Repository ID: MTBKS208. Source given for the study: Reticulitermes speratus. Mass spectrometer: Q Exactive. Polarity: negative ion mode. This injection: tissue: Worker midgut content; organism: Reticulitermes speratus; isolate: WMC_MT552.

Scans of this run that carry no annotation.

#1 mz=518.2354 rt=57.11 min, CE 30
Ion m/z: 164.9707 215.2571 385.2582 386.2646 415.2347 429.2498 473.2390 474.2457 518.2343
Intensity: 221 216 868 279 999 997 553 360 533

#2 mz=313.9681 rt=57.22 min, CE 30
Ion m/z: 61.9871 135.9454 181.8964 188.9533 223.0573 244.9338 267.0484
Intensity: 531 400 428 390 469 999 583

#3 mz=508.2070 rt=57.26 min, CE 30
Ion m/z: 101.0620 127.0523 178.8125 224.0227 236.2510 419.2190 450.2035 463.2100 476.8876
Intensity: 112 113 128 127 139 999 256 268 128

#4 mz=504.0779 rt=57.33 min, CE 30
Ion m/z: 83.0629 88.9101 102.9474 146.9374 190.9270 261.8906 303.9375 326.9661 329.9872 345.9835 353.0175 388.0274 389.0322 430.0775 431.0779 447.9994 448.0878 449.0908 470.7626 476.0815 490.1330
Intensity: 113 99 260 547 292 189 187 202 125 359 190 287 106 999 143 134 416 192 114 138 171

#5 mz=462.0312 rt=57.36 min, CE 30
Ion m/z: 104.0285 114.8455 122.9327 166.9090 218.7920 241.8653 243.8788 261.8897 268.8878 270.9400 303.9375 310.9705 326.9665 327.9702 345.9846 369.0099 370.0150 388.0312 389.0312 406.0382
Intensity: 97 79 90 92 90 184 154 536 105 109 391 131 150 97 433 180 178 999 146 276

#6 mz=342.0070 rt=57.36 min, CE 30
Ion m/z: 102.9473 103.9185 136.9083 138.9064 142.1738 146.9373 166.9088 181.8966 183.9120 190.9275 207.0631 210.9366 218.8602 223.0583 225.0015 225.9597 239.0540 251.0533 252.0571 265.3115 265.7866 267.0494 268.0504 295.0429 296.0469 313.0529 314.0125 314.0547
Intensity: 645 275 239 107 108 969 257 296 824 446 225 121 120 399 115 239 172 559 174 119 108 462 167 999 297 859 186 239

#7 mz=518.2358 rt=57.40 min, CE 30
Ion m/z: 87.8894 138.0485 385.2566 415.2334 416.2370 429.2470 460.2260 460.9064 464.3728 473.2372 518.2333
Intensity: 169 168 566 999 337 539 205 188 214 610 404

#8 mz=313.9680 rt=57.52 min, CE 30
Ion m/z: 61.9868 188.0511 207.0507 224.1715 226.9228 244.9331 267.0482
Intensity: 452 478 508 474 814 999 659

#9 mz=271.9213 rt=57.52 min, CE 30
Ion m/z: 51.9809 126.9037 225.0009 235.2488
Intensity: 442 999 639 500

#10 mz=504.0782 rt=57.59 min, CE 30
Ion m/z: 77.0419 102.9469 103.9194 146.9374 190.9278 212.8810 236.7759 243.8806 249.2484 261.8905 303.9365 307.3374 312.9856 345.9833 353.0190 369.0106 388.0296 430.0768 431.0775 448.0865 449.0927 476.0848
Intensity: 86 92 97 485 312 91 109 131 115 437 171 107 127 407 140 157 490 999 183 842 124 181

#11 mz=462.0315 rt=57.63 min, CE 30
Ion m/z: 57.9154 63.9055 103.9188 115.9189 241.8639 243.8807 261.8897 286.9286 300.3323 303.9375 345.9834 369.0137 370.0178 388.0319 389.0340 406.0390
Intensity: 69 67 91 133 138 107 393 87 103 312 341 98 223 999 104 353

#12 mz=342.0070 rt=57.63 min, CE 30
Ion m/z: 102.9475 103.9188 136.9083 146.9371 166.9090 181.8960 183.9118 190.9270 207.0624 223.0577 225.9596 239.0527 251.0537 252.0569 267.0479 295.0423 296.0452 306.3156 313.0548 314.0140 314.0552
Intensity: 578 175 282 999 352 316 993 366 273 491 185 158 516 122 453 941 246 134 982 129 345

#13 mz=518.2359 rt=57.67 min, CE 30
Ion m/z: 52.9965 153.9453 241.9432 242.2598 328.1096 369.1620 385.2571 386.2605 415.2328 416.2372 429.2477 473.2356 518.2328
Intensity: 139 166 159 179 161 218 986 180 999 437 562 430 377

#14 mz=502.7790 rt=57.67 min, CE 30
Ion m/z: 59.0198 63.8926 76.9490 114.0414 146.9372 190.9276 314.7624 355.0707 368.2455
Intensity: 276 293 289 334 999 545 335 462 364

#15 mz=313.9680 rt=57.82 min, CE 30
Ion m/z: 51.5020 53.7766 56.1957 67.7062 69.7697 91.5744 94.3183 106.8440 107.1566 115.3541 146.2501 237.1690 244.9342
Intensity: 316 315 390 377 440 999 405 406 431 423 485 417 871

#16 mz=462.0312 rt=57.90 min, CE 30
Ion m/z: 91.9113 103.9192 126.9914 167.1659 229.1519 241.8650 261.8889 303.9368 345.9840 369.0106 370.0197 388.0313 389.0301 406.0400 407.0383 434.0353 449.3164
Intensity: 82 129 90 100 91 157 439 317 384 127 147 999 269 389 118 153 99

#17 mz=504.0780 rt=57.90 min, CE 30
Ion m/z: 66.9900 102.9471 103.9177 114.1314 146.9372 163.0811 164.8592 169.8438 190.9272 261.8907 303.9382 312.9862 326.9668 329.9914 345.9827 352.8556 353.0190 388.0304 411.0582 412.0674 430.0767 431.0789 448.0883 476.0890
Intensity: 94 136 107 93 518 93 92 99 182 226 149 150 165 134 491 109 123 380 128 112 999 191 514 150

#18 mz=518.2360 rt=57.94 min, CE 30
Ion m/z: 92.9281 226.8111 277.1454 322.9222 385.2557 410.4399 415.2343 416.2389 429.2493 430.2521 473.2367 518.2328
Intensity: 139 144 178 183 734 157 723 360 999 264 439 517

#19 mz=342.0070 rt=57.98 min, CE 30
Ion m/z: 61.0130 102.9474 103.9185 131.8521 136.9083 146.9373 166.9092 181.8965 183.9117 184.9198 190.9277 192.9266 205.2058 207.0646 223.0576 236.9095 251.0528 267.0485 268.0494 295.0427 295.9996 296.0463 313.0534 314.0130 314.0556
Intensity: 77 522 270 96 215 999 281 230 717 110 264 104 105 142 322 102 431 510 97 802 132 300 823 125 296

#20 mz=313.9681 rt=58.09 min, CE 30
Ion m/z: 55.9956 106.1125 149.0857 226.9215 244.9341 267.0490
Intensity: 623 764 718 772 999 862

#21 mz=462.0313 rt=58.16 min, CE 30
Ion m/z: 57.8912 149.0065 261.8903 303.9381 304.9367 310.9749 311.9698 345.9837 370.0183 388.0297 389.0296 406.0397
Intensity: 95 113 402 359 134 162 138 450 164 999 306 571

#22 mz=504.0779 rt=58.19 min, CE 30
Ion m/z: 102.9468 124.9214 146.9370 150.9969 161.0384 190.9280 211.9387 261.8902 303.9371 326.9622 345.9828 353.0167 354.2504 388.0308 430.0771 431.0761 448.0874 476.0809
Intensity: 175 141 736 139 148 400 168 275 198 205 467 230 151 438 999 226 638 334

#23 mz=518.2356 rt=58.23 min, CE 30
Ion m/z: 73.9840 135.9197 142.9613 193.8296 203.9612 241.9058 385.2576 415.2326 416.2345 429.2482 430.0728 460.2260 473.2369 490.3928
Intensity: 156 160 155 162 157 171 563 999 453 819 223 201 351 198

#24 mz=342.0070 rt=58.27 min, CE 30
Ion m/z: 61.9868 86.8897 102.9474 103.9190 123.9001 136.9083 138.9053 146.9374 166.9094 174.9540 181.8965 183.9124 190.9270 192.9266 207.0635 223.0584 225.9592 239.0533 251.0536 252.0558 267.0482 268.0521 295.0432 296.0453 299.9605 313.0536 314.0563
Intensity: 78 82 607 256 93 204 255 999 159 133 248 630 351 97 211 367 251 137 503 149 437 187 646 182 144 729 233

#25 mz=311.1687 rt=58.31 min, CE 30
Ion m/z: 71.0411 115.9189 158.9745 183.0108 188.1697 273.1830 311.1689
Intensity: 54 176 61 128 65 65 999

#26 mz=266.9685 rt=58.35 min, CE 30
Ion m/z: 50.9145 61.0863 61.9840 61.9870 103.9187 126.0723
Intensity: 87 95 208 999 855 100

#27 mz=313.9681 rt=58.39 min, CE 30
Ion m/z: 61.9870 82.9354 105.0791 226.9234 244.9345 267.0493
Intensity: 999 634 636 896 878 745

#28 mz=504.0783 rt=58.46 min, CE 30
Ion m/z: 102.9471 110.9018 135.8309 146.9368 190.9279 203.1902 219.2106 236.8781 261.8889 303.9364 345.9832 369.0125 388.0311 397.6881 412.0619 430.0765 431.0782 448.0889
Intensity: 179 113 134 554 247 129 120 126 295 246 504 156 381 147 239 999 157 656

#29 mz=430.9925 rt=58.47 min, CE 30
Ion m/z: 51.9408 61.9867 115.9194 176.0833 176.2026 179.0667 183.0005 184.1052 213.8773 230.9853 309.7908
Intensity: 487 645 999 683 668 689 746 659 664 698 697

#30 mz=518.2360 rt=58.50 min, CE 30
Ion m/z: 68.8965 84.0230 103.9184 385.2579 415.2315 416.2330 429.2475 460.2313 473.2366 518.2372
Intensity: 145 140 171 712 999 268 655 209 443 370
